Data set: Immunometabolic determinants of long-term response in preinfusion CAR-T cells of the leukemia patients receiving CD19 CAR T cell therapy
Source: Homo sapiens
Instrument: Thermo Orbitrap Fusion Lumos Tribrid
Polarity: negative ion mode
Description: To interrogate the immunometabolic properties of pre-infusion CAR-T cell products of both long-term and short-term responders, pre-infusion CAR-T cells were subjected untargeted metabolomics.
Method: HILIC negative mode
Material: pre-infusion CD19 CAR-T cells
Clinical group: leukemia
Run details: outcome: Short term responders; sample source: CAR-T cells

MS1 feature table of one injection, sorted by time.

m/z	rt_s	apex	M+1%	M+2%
148.906	50	1.7e5	-	-
307.158	50	1.2e5	-	-
400.122	50	8.9e4	-	-
199.806	50	6.2e4	-	-
124.122	50	3.5e4	-	-
485.069	50	1.8e5	28	-
459.327	50	1.7e5	35	-
147.947	50	1.0e5	-	-
185.118	50	6.7e4	-	-
425.258	51	1.6e5	-	-
227.973	51	1.4e5	-	-
341.966	51	1.3e5	23	-
351.185	51	7.3e4	-	-
267.090	51	7.0e4	-	-
365.200	51	5.6e4	-	-
431.211	51	4.8e4	-	-
82.030	51	4.7e4	-	-
439.274	51	3.9e4	-	-
288.976	51	3.0e4	-	-
255.197	51	2.9e4	-	-
165.041	52	2.2e5	-	-
257.819	52	1.8e5	-	-
236.105	52	1.3e5	-	-
403.264	52	9.5e4	-	-
244.976	52	5.8e4	-	-
191.108	52	5.1e4	-	-
447.064	52	4.1e4	-	-
268.963	52	3.7e4	-	-
185.046	52	2.6e4	-	-
166.041	52	2.6e4	-	-
162.839	52	2.6e4	-	-
473.306	52	1.4e5	-	-
287.975	52	8.6e4	-	-
312.823	52	7.8e4	-	-
228.980	52	6.8e4	-	-
149.010	52	5.0e4	-	-
369.051	53	2.0e5	-	-
297.047	53	1.7e5	-	-
91.022	53	1.6e5	-	-
157.901	53	1.2e5	-	-
373.045	53	9.8e4	-	-
367.230	53	9.3e4	-	-
145.051	53	8.6e4	-	-
93.001	53	7.6e4	-	-
469.284	53	7.0e4	-	-
199.098	53	5.8e4	-	-
154.099	53	2.7e4	-	-
221.155	53	1.5e5	-	-
439.125	53	9.9e4	-	-
96.960	53	9.0e4	-	-
126.905	53	8.0e4	-	-
289.992	54	3.0e5	15	-
91.030	54	9.9e4	-	-
180.878	54	8.1e4	-	-
425.110	55	2.0e5	-	-
431.226	56	2.1e5	-	-
80.974	56	1.8e5	-	-
333.279	56	1.8e5	-	-
84.801	56	1.2e5	-	-
372.275	56	1.1e5	-	-
81.296	57	3.0e5	-	-
485.280	57	2.8e5	-	-
349.205	57	2.3e5	-	-
295.264	57	2.0e5	-	-
112.989	57	1.8e5	-	-
261.126	57	1.4e5	-	-
133.002	57	1.2e5	-	-
543.321	57	2.6e5	-	-
79.957	57	2.4e5	-	-
187.007	57	1.8e5	-	-
74.288	57	1.7e5	-	-
367.243	57	1.6e5	-	-
79.955	57	1.5e5	-	-
431.302	57	1.4e5	-	-
165.019	58	1.6e5	-	-
269.122	59	2.3e5	-	-
160.938	59	2.1e5	-	-
325.148	59	2.1e5	-	-
411.094	59	1.9e5	-	-
303.199	59	1.4e5	-	-
164.900	59	2.2e5	-	-
160.912	59	1.2e5	-	-
236.096	60	2.7e5	-	-
145.051	60	2.2e5	-	-
89.814	60	1.4e5	-	-
160.943	60	1.2e5	-	-
213.185	60	1.2e5	-	-
385.046	60	8.0e4	-	-
126.020	60	7.6e4	-	-
161.010	60	7.1e4	-	-
327.163	60	3.0e5	-	-
151.040	60	2.7e5	-	-
195.045	60	2.6e5	-	-
291.079	60	2.5e5	-	-
433.317	60	1.8e5	-	-
145.960	60	1.6e5	-	-
174.934	60	1.6e5	-	-
261.152	60	1.6e5	-	-
133.992	60	1.3e5	-	-
199.171	60	1.1e5	-	-
166.014	60	7.7e4	-	-
357.174	60	6.4e4	-	-
100.926	60	6.1e4	-	-
191.108	60	5.5e4	-	-
289.999	61	2.5e5	-	-
285.207	61	2.4e5	-	-
311.223	61	2.3e5	-	-
160.937	61	2.1e5	-	-
267.196	61	2.0e5	-	-
213.149	61	2.0e5	-	-
241.039	61	1.8e5	-	-
271.191	61	1.7e5	-	-
144.045	61	1.7e5	-	-
283.228	61	1.7e5	-	-
199.135	61	1.6e5	-	-
235.137	61	1.6e5	-	-
255.197	61	1.5e5	-	-
224.028	61	1.5e5	-	-
225.025	61	1.5e5	-	-
299.223	61	1.4e5	-	-
283.191	61	1.3e5	-	-
325.238	61	1.3e5	-	-
327.254	61	1.3e5	-	-
241.181	61	1.2e5	-	-
332.174	61	1.2e5	38	-
241.144	61	1.2e5	-	-
239.129	61	1.2e5	-	-
257.176	61	1.1e5	-	-
225.149	61	1.0e5	-	-
225.007	61	1.0e5	-	-
227.165	61	9.8e4	-	-
255.124	61	9.4e4	-	-
341.270	61	9.3e4	-	-
111.009	61	9.1e4	-	-
169.087	61	8.6e4	-	-
126.905	61	8.6e4	-	-
309.207	61	8.3e4	-	-
327.217	61	8.0e4	-	-
179.071	61	8.0e4	-	-
201.114	61	7.6e4	-	-
257.103	61	7.3e4	-	-
196.025	61	7.2e4	-	-
229.181	61	6.9e4	-	-
103.015	61	6.5e4	-	-
166.051	61	6.3e4	-	-
161.046	61	5.2e4	-	-
747.518	61	2.9e5	-	-
243.160	61	2.9e5	-	-
143.071	61	2.8e5	-	-
265.157	61	2.5e5	-	-
157.087	61	2.4e5	-	-
257.212	61	2.0e5	-	-
185.118	61	1.7e5	-	-
491.359	61	1.6e5	-	-
155.071	61	1.6e5	-	-
291.989	61	1.5e5	-	-
233.155	61	1.4e5	-	-
241.108	61	1.4e5	-	-
199.098	61	1.4e5	-	-
273.134	61	1.3e5	-	-
185.082	61	1.3e5	-	-
257.139	61	1.2e5	-	-
99.045	61	1.2e5	-	-
235.121	61	1.2e5	-	-
211.134	61	1.2e5	-	-
433.332	61	1.2e5	-	-
215.092	61	1.1e5	-	-
253.144	61	1.1e5	-	-
773.533	61	1.1e5	-	-
171.066	61	1.1e5	-	-
127.040	61	1.0e5	-	-
214.144	61	1.0e5	-	-
187.134	61	1.0e5	-	-
183.103	61	1.0e5	-	-
131.035	61	8.7e4	-	-
474.964	61	8.6e4	-	-
201.077	61	8.2e4	-	-
213.114	61	8.0e4	-	-
315.145	61	7.9e4	-	-
259.118	61	7.4e4	-	-
111.045	61	6.6e4	-	-
285.134	61	6.5e4	-	-
141.056	61	6.3e4	-	-
101.061	61	6.2e4	-	-
97.029	61	5.8e4	-	-
290.997	61	5.8e4	-	-
157.123	61	5.3e4	-	-
149.061	61	5.1e4	-	-
155.046	61	5.0e4	-	-
94.995	61	3.8e4	-	-
148.907	62	2.5e5	-	-
341.966	62	2.5e5	19	-
746.513	62	2.4e5	-	-
178.880	62	2.3e5	-	-
790.560	62	2.2e5	-	-
764.525	62	1.8e5	36	-
157.901	62	1.7e5	-	-
265.074	62	1.7e5	-	-
234.976	62	1.6e5	-	-
267.090	62	1.5e5	-	-
